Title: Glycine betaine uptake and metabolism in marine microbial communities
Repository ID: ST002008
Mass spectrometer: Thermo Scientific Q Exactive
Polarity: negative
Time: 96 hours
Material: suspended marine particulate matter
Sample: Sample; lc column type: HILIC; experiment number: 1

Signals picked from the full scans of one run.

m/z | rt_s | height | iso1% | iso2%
109.0396 | 522 | 1.2e6 | - | -
132.0556 | 522 | 9.7e5 | - | -
145.0511 | 522 | 8.2e5 | - | -
91.0290 | 522 | 7.3e5 | - | -
61.0008 | 525 | 1.3e6 | - | -
169.8332 | 525 | 7.6e5 | - | -
153.0387 | 526 | 1.0e6 | - | -
167.8360 | 526 | 7.3e5 | - | -
136.8907 | 528 | 8.9e5 | - | -
132.0557 | 529 | 9.0e5 | - | -
134.8937 | 530 | 2.3e6 | - | -
157.9074 | 532 | 8.1e5 | - | -
60.9831 | 535 | 1.3e6 | - | -
61.0001 | 535 | 1.0e6 | - | -
94.9239 | 537 | 9.6e5 | - | -
60.9878 | 537 | 5.2e6 | - | -
155.9103 | 538 | 1.1e6 | 12 | -
129.8919 | 540 | 8.5e5 | - | -
61.0012 | 543 | 9.9e5 | - | -
132.8668 | 544 | 8.6e5 | - | -
60.9958 | 545 | 4.6e6 | - | -
94.9239 | 547 | 1.4e6 | - | -
107.0352 | 547 | 7.3e5 | - | -
61.9871 | 549 | 2.4e6 | - | -
60.0079 | 551 | 1.1e6 | - | -
83.0239 | 551 | 9.8e5 | - | -
92.9268 | 552 | 1.8e6 | - | -
61.0005 | 552 | 7.7e5 | - | -
61.9871 | 554 | 2.8e6 | - | -
197.8075 | 556 | 4.3e7 | - | -
164.8387 | 556 | 8.5e5 | - | -
162.8416 | 556 | 8.3e5 | - | -
155.0011 | 558 | 3.8e6 | - | -
61.9871 | 561 | 3.4e6 | - | -
132.8668 | 563 | 8.8e5 | - | -
60.9832 | 563 | 7.3e5 | - | -
61.9871 | 566 | 3.7e6 | - | -
152.9949 | 567 | 2.9e6 | 4 | -
132.8668 | 574 | 7.6e5 | - | -
244.0827 | 587 | 2.5e6 | 11 | -
70.9448 | 587 | 1.3e6 | - | -
72.9419 | 587 | 1.0e6 | - | -
61.9871 | 588 | 5.1e6 | - | -
129.8919 | 591 | 7.7e5 | - | -
96.9686 | 591 | 1.1e7 | 1 | 41
106.0399 | 593 | 3.9e6 | 5 | -
146.8658 | 594 | 8.7e5 | - | -
144.8688 | 594 | 7.9e5 | - | -
130.8882 | 595 | 1.0e7 | 12 | 42
128.8911 | 595 | 9.1e6 | 13 | -
154.0171 | 595 | 4.1e6 | 4 | -
134.8826 | 595 | 7.0e5 | - | -
197.8074 | 597 | 1.7e8 | - | -
195.8105 | 597 | 1.3e8 | - | -
199.8045 | 597 | 8.3e7 | - | -
61.9871 | 597 | 4.4e6 | - | -
164.8386 | 597 | 2.0e6 | - | -
132.8668 | 597 | 1.9e6 | - | -
134.8641 | 597 | 1.4e6 | - | -
155.9102 | 598 | 8.8e5 | - | -
134.8937 | 599 | 1.3e6 | - | -
60.9831 | 601 | 1.2e6 | - | -
61.0005 | 603 | 1.4e6 | - | -
60.9828 | 604 | 1.2e6 | - | -
167.0125 | 606 | 5.0e6 | 5 | -
61.0012 | 606 | 1.2e6 | - | -
60.9958 | 609 | 6.3e6 | 4 | -
135.0289 | 610 | 4.5e6 | 6 | -
115.0026 | 611 | 1.5e6 | - | -
60.0079 | 612 | 1.4e6 | - | -
212.0747 | 614 | 3.1e7 | - | -
214.0705 | 615 | 1.6e6 | 15 | -
132.0557 | 616 | 7.0e5 | - | -
213.0782 | 618 | 3.4e6 | - | -
60.9831 | 621 | 1.2e6 | - | -
107.0352 | 625 | 1.3e6 | - | -
61.9871 | 629 | 2.6e6 | - | -
181.0712 | 630 | 9.4e5 | - | -
245.0432 | 633 | 3.5e6 | 8 | -
60.9828 | 633 | 1.3e6 | - | -
94.9794 | 633 | 9.7e5 | - | -
106.0399 | 635 | 3.1e6 | - | -
253.0930 | 635 | 2.0e6 | 11 | -
109.0396 | 635 | 1.0e6 | - | -
60.9834 | 636 | 1.3e6 | - | -
60.8697 | 640 | 8.0e5 | - | -
61.0004 | 643 | 1.3e6 | - | -
60.9829 | 643 | 1.2e6 | - | -
94.9795 | 646 | 5.0e6 | - | -
61.0005 | 649 | 1.3e6 | - | -
106.0399 | 652 | 4.2e6 | 6 | -
107.0352 | 652 | 1.4e6 | - | -
109.0397 | 652 | 1.1e6 | - | -
83.0239 | 652 | 1.0e6 | - | -
145.0511 | 652 | 9.0e5 | - | -
60.9830 | 653 | 1.3e6 | - | -
60.8696 | 653 | 7.5e5 | - | -
60.9957 | 657 | 7.1e6 | - | -
124.0063 | 657 | 1.7e7 | 2 | 5
271.0042 | 657 | 8.2e5 | - | -
61.0004 | 660 | 1.4e6 | - | -
107.0352 | 660 | 1.3e6 | - | -
128.0315 | 661 | 1.2e6 | - | -
61.0014 | 662 | 1.1e6 | - | -
60.8696 | 665 | 8.1e5 | - | -
106.0399 | 666 | 6.6e6 | - | -
60.9830 | 666 | 1.3e6 | - | -
145.0511 | 667 | 9.4e5 | - | -
121.0284 | 670 | 1.2e6 | 11 | -
165.0186 | 672 | 2.9e6 | 12 | -
60.9879 | 675 | 6.6e6 | - | -
107.0352 | 677 | 2.0e6 | - | -
83.0239 | 677 | 1.5e6 | - | -
145.0510 | 677 | 1.0e6 | - | -
106.0399 | 678 | 4.0e6 | - | -
60.9833 | 684 | 1.2e6 | - | -
60.8696 | 688 | 8.2e5 | - | -
61.1144 | 689 | 9.0e5 | - | -
107.0352 | 692 | 2.3e6 | - | -
109.0396 | 692 | 1.8e6 | - | -
145.0510 | 692 | 1.4e6 | - | -
91.0290 | 692 | 1.0e6 | - | -
61.0013 | 695 | 1.3e6 | - | -
60.9814 | 695 | 7.9e5 | - | -
60.9831 | 699 | 1.5e6 | - | -
171.0057 | 700 | 1.1e6 | - | -
318.0963 | 702 | 7.5e5 | - | -
145.0610 | 703 | 8.3e5 | - | -
60.9879 | 704 | 6.9e6 | - | -
61.0007 | 705 | 1.3e6 | - | -
60.8696 | 705 | 7.8e5 | - | -
60.9831 | 708 | 1.4e6 | - | -
331.1150 | 708 | 8.3e5 | 22 | -
83.0239 | 709 | 1.4e6 | - | -
65.0133 | 709 | 7.9e5 | - | -
60.9817 | 710 | 7.9e5 | - | -
60.8696 | 713 | 7.3e5 | - | -
106.0399 | 714 | 7.0e6 | 7 | -
107.0352 | 714 | 2.7e6 | - | -
132.0557 | 714 | 1.5e6 | 8 | -
145.0510 | 714 | 1.3e6 | - | -
91.0290 | 714 | 1.1e6 | - | -
131.0354 | 714 | 7.6e5 | - | -
353.1496 | 715 | 3.5e6 | - | -
341.1092 | 715 | 7.5e5 | - | -
60.9832 | 718 | 1.5e6 | - | -
351.0414 | 721 | 1.5e6 | 11 | -
61.0004 | 723 | 1.4e6 | - | -
107.0352 | 727 | 1.8e6 | - | -
145.0510 | 727 | 7.8e5 | - | -
60.9879 | 728 | 7.3e6 | - | -
60.9836 | 728 | 1.4e6 | - | -
60.8696 | 730 | 7.2e5 | - | -
317.0550 | 731 | 1.6e7 | 10 | 4
60.9839 | 731 | 9.0e5 | - | -
128.0343 | 733 | 1.1e6 | - | -
102.0549 | 733 | 1.1e6 | - | -
146.0449 | 734 | 8.0e6 | 7 | -
60.9829 | 735 | 1.5e6 | - | -
60.8696 | 736 | 7.9e5 | - | -
60.9829 | 738 | 1.5e6 | - | -
61.0009 | 738 | 1.3e6 | - | -
214.0483 | 740 | 9.4e5 | - | -
116.9275 | 741 | 7.2e5 | - | -
132.0292 | 744 | 1.3e6 | - | -
60.8696 | 745 | 8.1e5 | - | -
106.0399 | 746 | 3.4e6 | 7 | -
61.0004 | 747 | 1.4e6 | - | -
107.0352 | 752 | 1.2e6 | - | -
83.0239 | 752 | 1.2e6 | - | -
109.0396 | 752 | 9.9e5 | - | -
121.0434 | 754 | 4.3e6 | 7 | -
117.0182 | 754 | 1.1e6 | - | -
60.9830 | 755 | 1.3e6 | - | -
60.8696 | 756 | 7.3e5 | - | -
171.0057 | 760 | 7.5e5 | - | -
61.0009 | 762 | 1.2e6 | - | -
60.9831 | 763 | 1.4e6 | - | -
60.8696 | 764 | 8.7e5 | - | -
353.1496 | 765 | 3.0e6 | - | -
60.9828 | 771 | 1.4e6 | - | -
106.0399 | 774 | 4.4e6 | - | -
107.0352 | 774 | 1.5e6 | - | -
109.0396 | 774 | 1.1e6 | - | -
83.0239 | 774 | 1.1e6 | - | -
132.0557 | 774 | 9.5e5 | - | -
145.0511 | 774 | 8.3e5 | - | -
60.9829 | 775 | 1.4e6 | - | -
165.0186 | 778 | 2.0e6 | 13 | -
60.8697 | 780 | 7.3e5 | - | -
61.0004 | 782 | 1.5e6 | - | -
60.9880 | 783 | 7.1e6 | - | -
133.0133 | 785 | 1.4e6 | - | -
60.8696 | 786 | 7.6e5 | - | -
60.9830 | 790 | 1.5e6 | - | -
60.8696 | 790 | 7.6e5 | - | -
61.0007 | 792 | 1.4e6 | - | -
60.9830 | 794 | 1.4e6 | - | -
90.9702 | 796 | 1.4e6 | - | -
107.0352 | 796 | 1.2e6 | - | -
